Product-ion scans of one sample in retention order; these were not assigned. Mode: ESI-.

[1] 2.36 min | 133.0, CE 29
x 114.8 | I 7
x 132.9 | I 100

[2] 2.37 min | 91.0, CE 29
x 89.8 | I 10
x 90.7 | I 100

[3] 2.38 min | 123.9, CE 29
x 61.7 | I 100
x 78.4 | I 4
x 79.7 | I 77
x 104.9 | I 7
x 123.9 | I 28

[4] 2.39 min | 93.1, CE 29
x 60.9 | I 1
x 92.7 | I 100

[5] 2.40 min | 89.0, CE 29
x 87.9 | I 16
x 88.8 | I 100

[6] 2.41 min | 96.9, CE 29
x 52.8 | I 3
x 96.6 | I 100

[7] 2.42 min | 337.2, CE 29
x 162.9 | I 8
x 173.0 | I 11
x 191.0 | I 100
x 192.0 | I 3

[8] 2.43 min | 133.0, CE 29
x 114.9 | I 5
x 133.0 | I 100

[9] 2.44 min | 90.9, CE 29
x 71.9 | I 1
x 72.9 | I 1
x 76.0 | I 1
x 90.7 | I 100

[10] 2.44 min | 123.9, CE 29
x 59.6 | I 7
x 61.1 | I 2
x 61.7 | I 100
x 78.9 | I 12
x 79.7 | I 80
x 103.8 | I 5
x 104.9 | I 12
x 123.9 | I 37

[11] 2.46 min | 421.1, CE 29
x 277.1 | I 100

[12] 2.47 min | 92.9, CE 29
x 72.9 | I 1
x 73.9 | I 1
x 90.0 | I 1
x 92.8 | I 100

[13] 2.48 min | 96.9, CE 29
x 52.7 | I 3
x 96.6 | I 100

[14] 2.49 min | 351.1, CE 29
x 112.8 | I 9
x 174.9 | I 3
x 231.1 | I 8
x 240.9 | I 4
x 241.9 | I 5
x 243.0 | I 4
x 249.0 | I 100
x 250.1 | I 9
x 267.1 | I 3
x 333.1 | I 22
x 334.1 | I 2

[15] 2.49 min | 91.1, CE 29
x 59.9 | I 1
x 89.0 | I 1
x 90.7 | I 100

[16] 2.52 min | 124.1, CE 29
x 59.7 | I 2
x 61.6 | I 100
x 78.8 | I 10
x 79.7 | I 59
x 80.8 | I 3
x 96.7 | I 3
x 103.9 | I 5
x 104.8 | I 14
x 123.9 | I 33

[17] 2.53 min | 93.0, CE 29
x 59.9 | I 1
x 92.7 | I 100

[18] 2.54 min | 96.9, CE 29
x 52.7 | I 3
x 96.6 | I 100

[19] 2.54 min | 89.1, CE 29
x 88.0 | I 27
x 88.8 | I 100

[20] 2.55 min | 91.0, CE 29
x 59.9 | I 1
x 90.7 | I 100

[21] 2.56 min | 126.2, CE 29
x 125.0 | I 14
x 125.9 | I 100

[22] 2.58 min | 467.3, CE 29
x 241.1 | I 70
x 242.0 | I 7
x 257.0 | I 4
x 409.1 | I 100
x 410.2 | I 20
x 449.1 | I 8
x 450.1 | I 2

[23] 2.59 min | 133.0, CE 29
x 114.9 | I 3
x 132.9 | I 100

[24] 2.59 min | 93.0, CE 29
x 75.0 | I 1
x 92.8 | I 100

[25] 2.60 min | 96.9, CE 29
x 52.8 | I 3
x 96.7 | I 100

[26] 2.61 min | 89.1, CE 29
x 87.9 | I 15
x 88.7 | I 100

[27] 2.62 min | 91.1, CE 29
x 90.3 | I 30
x 90.9 | I 100

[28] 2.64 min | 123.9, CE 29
x 59.6 | I 8
x 61.7 | I 100
x 79.1 | I 29
x 79.8 | I 67
x 90.6 | I 3
x 91.9 | I 4
x 103.8 | I 4
x 104.9 | I 20
x 105.8 | I 3
x 123.9 | I 56

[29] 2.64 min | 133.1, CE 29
x 88.9 | I 1
x 114.9 | I 5
x 132.9 | I 100

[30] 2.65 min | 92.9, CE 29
x 60.0 | I 1
x 74.0 | I 1
x 92.7 | I 100

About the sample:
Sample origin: Nicotiana tabacum
This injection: material: leaf; strain: White Burley; method: LC-MS negative ion mode, Thermo LTQ
Data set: M-CMV infected Nicotiana tabacum
